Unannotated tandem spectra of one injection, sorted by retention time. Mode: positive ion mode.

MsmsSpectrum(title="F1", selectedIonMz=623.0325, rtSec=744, mzs=[623.0334, 558.0182, 540.0067, 477.9900, 475.9934, 455.9875, 415.9729, 413.9772, 393.9695, 331.9531], intensities=[85, 35, 100, 42, 26, 19, 16, 14, 22, 13])

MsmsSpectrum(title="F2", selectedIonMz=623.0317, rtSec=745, mzs=[623.0323, 558.0163, 540.0057, 477.9894, 475.9946, 455.9886, 415.9708, 413.9760, 393.9706, 331.9525], intensities=[91, 34, 100, 34, 25, 19, 13, 17, 26, 13])

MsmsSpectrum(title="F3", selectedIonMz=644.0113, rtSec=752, mzs=[644.0101, 602.0201, 598.6455, 564.2936, 557.0657, 540.0025, 331.8943, 302.8927, 266.9144, 229.9251], intensities=[100, 11, 7, 7, 5, 6, 7, 6, 6, 6])

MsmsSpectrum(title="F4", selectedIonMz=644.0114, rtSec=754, mzs=[644.0111, 622.0306, 603.0188, 602.0196, 562.0180, 467.6909, 340.3249, 331.2236, 305.8930, 283.9870], intensities=[100, 11, 6, 15, 6, 8, 6, 6, 6, 7])

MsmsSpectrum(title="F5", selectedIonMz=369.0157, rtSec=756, mzs=[351.9677, 339.2156, 329.9583, 300.9943, 250.9483, 247.9330, 202.1111, 156.9981, 133.9721, 123.1148], intensities=[43, 43, 44, 52, 45, 100, 44, 89, 61, 45])

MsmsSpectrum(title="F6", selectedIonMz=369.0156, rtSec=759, mzs=[355.9481, 353.9633, 331.9450, 308.9845, 297.9923, 279.9823, 275.1504, 270.9724, 138.9883, 124.0904], intensities=[81, 70, 65, 62, 72, 62, 77, 100, 87, 64])

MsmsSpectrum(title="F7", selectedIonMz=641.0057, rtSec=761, mzs=[640.9983, 622.0316, 603.0284, 602.0250, 573.6553, 544.7236, 540.0085, 517.9997, 250.9418, 214.9238], intensities=[14, 13, 36, 100, 6, 6, 6, 6, 6, 8])

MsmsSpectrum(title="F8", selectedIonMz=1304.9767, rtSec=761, mzs=[1304.9705, 724.9891, 705.9774, 703.9568, 702.9615, 701.9574, 701.8941, 685.9556, 683.9579, 622.0259], intensities=[32, 9, 9, 53, 22, 100, 10, 15, 14, 36])

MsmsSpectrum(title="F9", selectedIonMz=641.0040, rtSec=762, mzs=[641.0076, 622.0235, 604.0271, 603.0236, 602.0239, 582.0251, 540.0056, 538.0233, 517.9948, 467.9001], intensities=[25, 7, 4, 21, 100, 8, 9, 4, 4, 6])

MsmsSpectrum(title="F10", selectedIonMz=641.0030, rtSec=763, mzs=[641.0009, 638.9786, 637.9716, 622.0306, 603.0294, 602.0203, 582.0112, 520.0012, 518.0031, 455.9810], intensities=[11, 5, 6, 5, 22, 100, 10, 6, 4, 5])

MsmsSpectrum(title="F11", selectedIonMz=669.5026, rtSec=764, mzs=[640.9981, 623.0367, 622.0344, 602.0284, 597.3415, 575.6063, 540.0006, 477.9815, 248.9011, 214.9012], intensities=[16, 17, 100, 40, 5, 6, 18, 5, 8, 6])

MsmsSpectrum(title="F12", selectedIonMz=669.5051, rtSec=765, mzs=[648.9861, 648.4756, 624.0422, 623.0389, 622.0297, 602.2082, 602.0234, 583.0227, 540.0021, 477.9943], intensities=[11, 7, 10, 28, 100, 7, 95, 9, 16, 9])

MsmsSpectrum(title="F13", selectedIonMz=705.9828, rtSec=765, mzs=[705.9830, 685.9907, 645.0195, 644.0159, 622.0352, 602.0220, 582.0098, 461.3553, 456.0056, 120.9825], intensities=[69, 8, 26, 100, 34, 37, 9, 9, 8, 9])

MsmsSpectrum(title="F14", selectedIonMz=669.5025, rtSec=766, mzs=[648.9883, 640.9990, 623.0371, 622.0322, 603.0244, 602.0199, 582.0141, 540.0063, 519.9936, 447.7664], intensities=[9, 6, 12, 100, 11, 59, 9, 27, 11, 5])

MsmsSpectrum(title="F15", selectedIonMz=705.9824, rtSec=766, mzs=[705.9764, 685.9872, 645.0198, 644.0143, 622.0244, 602.0278, 582.0103, 579.8718, 432.7391, 232.9184], intensities=[40, 5, 13, 100, 22, 33, 7, 7, 5, 5])

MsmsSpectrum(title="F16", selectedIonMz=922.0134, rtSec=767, mzs=[922.0122, 709.9370, 644.0071, 634.3201, 632.2162, 622.0258, 613.8683, 605.6530, 301.1474, 238.8844], intensities=[100, 6, 6, 7, 6, 27, 7, 6, 6, 6])

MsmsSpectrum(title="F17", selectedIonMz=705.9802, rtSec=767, mzs=[705.9817, 685.9792, 645.0149, 644.0128, 622.0323, 602.0218, 582.0287, 462.8856, 346.3185, 311.9462], intensities=[47, 10, 7, 100, 27, 50, 16, 5, 6, 6])

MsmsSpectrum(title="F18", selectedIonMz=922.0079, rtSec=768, mzs=[922.0125, 703.3382, 623.0464, 622.0306, 553.8099, 477.9973, 302.1429, 301.0363, 248.9082, 223.0304], intensities=[100, 6, 7, 22, 6, 8, 9, 6, 6, 7])

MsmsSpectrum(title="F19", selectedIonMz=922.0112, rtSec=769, mzs=[922.0131, 748.7584, 741.9241, 705.9783, 622.0271, 602.0271, 510.8652, 409.8525, 301.1311, 262.9387], intensities=[100, 7, 6, 9, 25, 15, 6, 9, 13, 6])

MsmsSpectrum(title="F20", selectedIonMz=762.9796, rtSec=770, mzs=[739.9683, 721.9545, 705.9891, 695.9749, 677.9669, 622.0445, 602.0200, 564.0278, 540.0107, 331.9533], intensities=[31, 56, 23, 100, 80, 21, 47, 12, 16, 11])

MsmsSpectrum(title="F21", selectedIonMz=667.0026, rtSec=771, mzs=[657.9863, 641.0219, 623.0323, 622.0303, 603.0358, 602.0270, 582.0050, 501.1051, 494.0129, 238.9179], intensities=[4, 12, 9, 100, 7, 30, 4, 4, 3, 4])

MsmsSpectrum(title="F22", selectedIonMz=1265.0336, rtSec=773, mzs=[993.5587, 984.9297, 886.9330, 793.7880, 645.0074, 644.0124, 623.0499, 622.0289, 619.6411, 119.0903], intensities=[5, 5, 6, 6, 17, 100, 8, 19, 5, 5])

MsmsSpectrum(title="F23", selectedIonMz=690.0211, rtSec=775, mzs=[649.9927, 648.9968, 622.0242, 603.0223, 602.0222, 582.0071, 540.0073, 519.9953, 477.9875, 457.9812], intensities=[14, 16, 17, 13, 100, 29, 78, 15, 19, 15])

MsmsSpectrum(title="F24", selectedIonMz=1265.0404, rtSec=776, mzs=[1088.1791, 885.6782, 865.4975, 854.6241, 831.7745, 665.8041, 645.0096, 644.0126, 622.0236, 612.8061], intensities=[6, 6, 6, 6, 6, 6, 18, 100, 26, 5])

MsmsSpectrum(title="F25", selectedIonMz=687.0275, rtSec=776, mzs=[675.9435, 673.9487, 622.0275, 603.0278, 602.0256, 582.0142, 540.0087, 519.9942, 477.9819, 457.9774], intensities=[14, 10, 18, 9, 100, 19, 72, 21, 22, 9])

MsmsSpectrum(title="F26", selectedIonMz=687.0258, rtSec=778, mzs=[675.9507, 648.9861, 638.9875, 622.0201, 602.0217, 601.9727, 582.0140, 540.0020, 519.9984, 477.9987], intensities=[19, 20, 15, 17, 100, 14, 41, 75, 16, 21])

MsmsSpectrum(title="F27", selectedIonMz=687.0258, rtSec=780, mzs=[675.9415, 648.9926, 622.0322, 603.0264, 602.0294, 582.0232, 541.0110, 540.0095, 519.9956, 477.9854], intensities=[14, 11, 13, 13, 100, 14, 12, 64, 27, 17])

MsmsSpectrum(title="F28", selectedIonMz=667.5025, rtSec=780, mzs=[623.0363, 622.0281, 603.0136, 602.0217, 562.0010, 540.0088, 517.9921, 477.9973, 457.9834, 338.2173], intensities=[25, 100, 8, 29, 6, 38, 9, 8, 6, 7])

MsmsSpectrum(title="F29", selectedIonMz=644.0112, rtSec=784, mzs=[644.0125, 637.9829, 603.0388, 602.0220, 597.9520, 582.0099, 541.0112, 539.9991, 520.0008, 517.9993], intensities=[64, 9, 11, 100, 7, 16, 7, 10, 11, 8])

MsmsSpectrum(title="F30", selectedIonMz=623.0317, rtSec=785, mzs=[623.0328, 558.0168, 541.0095, 540.0060, 477.9895, 475.9934, 455.9875, 415.9723, 413.9760, 393.9702], intensities=[90, 36, 12, 100, 41, 25, 21, 14, 14, 23])

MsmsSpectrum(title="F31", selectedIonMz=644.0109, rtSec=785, mzs=[644.0153, 639.9656, 637.9774, 619.9719, 603.0298, 602.0242, 582.0269, 518.0076, 475.9886, 395.9312], intensities=[98, 11, 11, 8, 20, 100, 17, 12, 9, 10])

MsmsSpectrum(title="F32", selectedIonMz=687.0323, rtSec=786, mzs=[675.9500, 622.0331, 603.0316, 602.0248, 582.0218, 541.0203, 540.0046, 519.9998, 477.9872, 395.9675], intensities=[14, 12, 17, 100, 28, 12, 62, 21, 11, 10])

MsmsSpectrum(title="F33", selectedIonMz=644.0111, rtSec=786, mzs=[644.0098, 604.0423, 603.0236, 602.0247, 582.0166, 519.9913, 518.0078, 489.9451, 455.9951, 352.9164], intensities=[93, 9, 13, 100, 18, 7, 9, 9, 12, 7])

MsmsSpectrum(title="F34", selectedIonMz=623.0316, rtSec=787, mzs=[623.0333, 558.0165, 541.0092, 540.0060, 477.9890, 475.9939, 455.9868, 415.9738, 413.9767, 393.9700], intensities=[100, 32, 10, 93, 36, 18, 17, 14, 11, 17])

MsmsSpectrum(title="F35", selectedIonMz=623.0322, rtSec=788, mzs=[623.0312, 558.0165, 540.0057, 477.9883, 475.9920, 455.9872, 415.9723, 413.9761, 393.9703, 331.9541], intensities=[93, 34, 100, 40, 23, 21, 14, 15, 23, 13])

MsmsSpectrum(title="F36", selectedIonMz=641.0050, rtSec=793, mzs=[622.0192, 604.0257, 603.0284, 602.0218, 582.0187, 540.0030, 522.0004, 518.0084, 510.7465, 393.9707], intensities=[5, 6, 18, 100, 5, 5, 6, 5, 4, 6])

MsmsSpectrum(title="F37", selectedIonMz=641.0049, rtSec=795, mzs=[641.0112, 637.9625, 604.0448, 603.0397, 602.9800, 602.0210, 582.0104, 540.0158, 517.9946, 491.7495], intensities=[13, 5, 5, 15, 5, 100, 8, 13, 7, 6])

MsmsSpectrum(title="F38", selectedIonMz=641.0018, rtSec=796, mzs=[641.0087, 637.9644, 603.0225, 602.0229, 601.9600, 582.0391, 542.0270, 540.0042, 339.0031, 265.9521], intensities=[7, 5, 16, 100, 4, 6, 5, 4, 5, 5])

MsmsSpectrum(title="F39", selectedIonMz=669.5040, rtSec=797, mzs=[649.0005, 641.0068, 630.9850, 623.0245, 622.0278, 603.0149, 602.0229, 540.0198, 477.9849, 351.9503], intensities=[10, 12, 7, 19, 100, 12, 37, 15, 7, 8])

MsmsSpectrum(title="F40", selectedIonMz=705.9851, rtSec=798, mzs=[705.9843, 685.9911, 646.0225, 645.0245, 644.0123, 622.0348, 603.0201, 602.0195, 582.0137, 498.0198], intensities=[69, 12, 8, 18, 100, 13, 11, 57, 10, 7])

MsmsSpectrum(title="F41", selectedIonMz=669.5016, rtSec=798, mzs=[648.9883, 641.0100, 629.5258, 623.0389, 622.0252, 603.0272, 602.0205, 540.0100, 519.9977, 319.2065], intensities=[11, 8, 7, 11, 100, 8, 32, 21, 8, 7])

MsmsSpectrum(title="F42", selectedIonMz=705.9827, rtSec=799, mzs=[705.9813, 685.9871, 645.0185, 644.0109, 622.0302, 619.9670, 603.0415, 602.0264, 582.0328, 527.8419], intensities=[67, 20, 9, 100, 14, 9, 8, 67, 13, 6])

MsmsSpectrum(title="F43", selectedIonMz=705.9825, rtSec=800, mzs=[705.9802, 685.9747, 645.0135, 644.0106, 643.9495, 622.0396, 603.0249, 602.0279, 589.8359, 582.0164], intensities=[57, 12, 10, 100, 6, 8, 11, 70, 7, 14])

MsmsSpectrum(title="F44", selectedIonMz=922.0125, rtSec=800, mzs=[922.0150, 792.6730, 729.9250, 709.9299, 643.9774, 622.0511, 583.4995, 465.0005, 382.1636, 299.1523], intensities=[100, 5, 7, 6, 6, 11, 6, 6, 6, 5])

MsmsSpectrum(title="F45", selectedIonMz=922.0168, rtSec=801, mzs=[922.0150, 875.9023, 790.0060, 745.7225, 622.0308, 333.1668, 302.1481, 301.1371, 299.1164, 229.9207], intensities=[100, 5, 6, 5, 11, 6, 6, 5, 5, 5])

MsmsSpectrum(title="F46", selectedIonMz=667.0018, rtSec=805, mzs=[648.9906, 648.5092, 623.0223, 622.0280, 602.0157, 581.9968, 540.0421, 433.9258, 267.9378, 246.9451], intensities=[6, 6, 20, 100, 21, 6, 9, 6, 6, 8])

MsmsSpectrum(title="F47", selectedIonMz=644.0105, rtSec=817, mzs=[644.0101, 617.9538, 604.0217, 603.0285, 602.0257, 582.0320, 581.9929, 517.9974, 455.9858, 99.9963], intensities=[75, 7, 8, 17, 100, 7, 8, 11, 11, 6])

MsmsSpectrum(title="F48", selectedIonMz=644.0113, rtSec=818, mzs=[644.0104, 637.9865, 603.0333, 602.0219, 583.0059, 582.0140, 562.0118, 518.0033, 455.9828, 375.9583], intensities=[96, 17, 10, 100, 8, 17, 17, 14, 27, 8])

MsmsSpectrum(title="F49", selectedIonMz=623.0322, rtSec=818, mzs=[623.0297, 558.0159, 541.0083, 540.0051, 477.9884, 475.9929, 455.9861, 415.9729, 413.9760, 393.9696], intensities=[100, 33, 12, 91, 34, 19, 19, 12, 11, 20])

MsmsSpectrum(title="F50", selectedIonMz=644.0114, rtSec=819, mzs=[644.0061, 603.0313, 602.0226, 582.0074, 540.0063, 538.0010, 537.9559, 518.0046, 396.9700, 393.9721], intensities=[83, 6, 100, 7, 13, 6, 7, 11, 7, 6])

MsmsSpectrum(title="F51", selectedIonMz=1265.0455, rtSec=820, mzs=[794.7898, 645.0119, 644.0080, 622.0322, 606.7610, 273.0990, 129.0492], intensities=[7, 16, 100, 11, 6, 5, 5])

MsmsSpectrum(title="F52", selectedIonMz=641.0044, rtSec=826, mzs=[619.9597, 603.0316, 602.0234, 582.0224, 542.0062, 518.0320, 455.9789, 413.2565, 379.0379, 329.9522], intensities=[6, 22, 100, 11, 6, 5, 7, 4, 5, 4])

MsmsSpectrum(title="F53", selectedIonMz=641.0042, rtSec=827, mzs=[641.0004, 622.0372, 603.0201, 602.0244, 582.0486, 582.0107, 562.0306, 540.0005, 517.9916, 477.9846], intensities=[7, 7, 13, 100, 7, 13, 7, 10, 10, 7])

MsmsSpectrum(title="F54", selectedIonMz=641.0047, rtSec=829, mzs=[641.0050, 638.0082, 637.9731, 617.9585, 603.0256, 602.0211, 582.0134, 539.9945, 455.9955, 393.9645], intensities=[9, 6, 5, 6, 30, 100, 11, 8, 5, 4])

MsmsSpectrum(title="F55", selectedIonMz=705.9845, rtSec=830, mzs=[705.9832, 703.9955, 685.9584, 645.0166, 644.0106, 622.0218, 602.0303, 582.0199, 446.5044, 396.9123], intensities=[36, 5, 5, 14, 100, 9, 25, 9, 5, 4])

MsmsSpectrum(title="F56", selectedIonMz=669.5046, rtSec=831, mzs=[624.0329, 623.0251, 622.0308, 621.9154, 602.0297, 540.0142, 527.0585, 455.9780, 337.1905, 297.0998], intensities=[7, 16, 100, 6, 22, 16, 7, 6, 6, 6])

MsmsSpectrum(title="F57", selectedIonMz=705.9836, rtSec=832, mzs=[705.9780, 685.9780, 677.9966, 646.0118, 645.0189, 644.0121, 643.9418, 622.0391, 603.0242, 602.0234], intensities=[49, 14, 6, 5, 15, 100, 10, 7, 14, 49])

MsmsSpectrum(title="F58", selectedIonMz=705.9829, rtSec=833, mzs=[705.9854, 685.9762, 645.0242, 644.0114, 622.0363, 603.0385, 602.9843, 602.0226, 581.9994, 540.0140], intensities=[53, 6, 14, 100, 26, 13, 6, 45, 15, 6])

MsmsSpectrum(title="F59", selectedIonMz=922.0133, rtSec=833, mzs=[922.0179, 643.9949, 622.0356, 321.0835, 302.2401, 301.1406], intensities=[100, 6, 11, 5, 5, 7])

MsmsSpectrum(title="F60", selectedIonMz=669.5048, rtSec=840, mzs=[623.0325, 622.0226, 621.9747, 602.0170, 582.0198, 558.0217, 540.0105, 477.9920, 459.9789, 247.9409], intensities=[14, 100, 14, 33, 17, 10, 20, 13, 10, 11])

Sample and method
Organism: Trachymyrmex septentrionalis fungus garden with fungus
Mass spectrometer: maXis
This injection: method: C18 reverse phase, ESI positive, maXis Q-TOF; extract: dichloromethane-methanol 2:1; material: fungus garden; strain: JKS1884
Title: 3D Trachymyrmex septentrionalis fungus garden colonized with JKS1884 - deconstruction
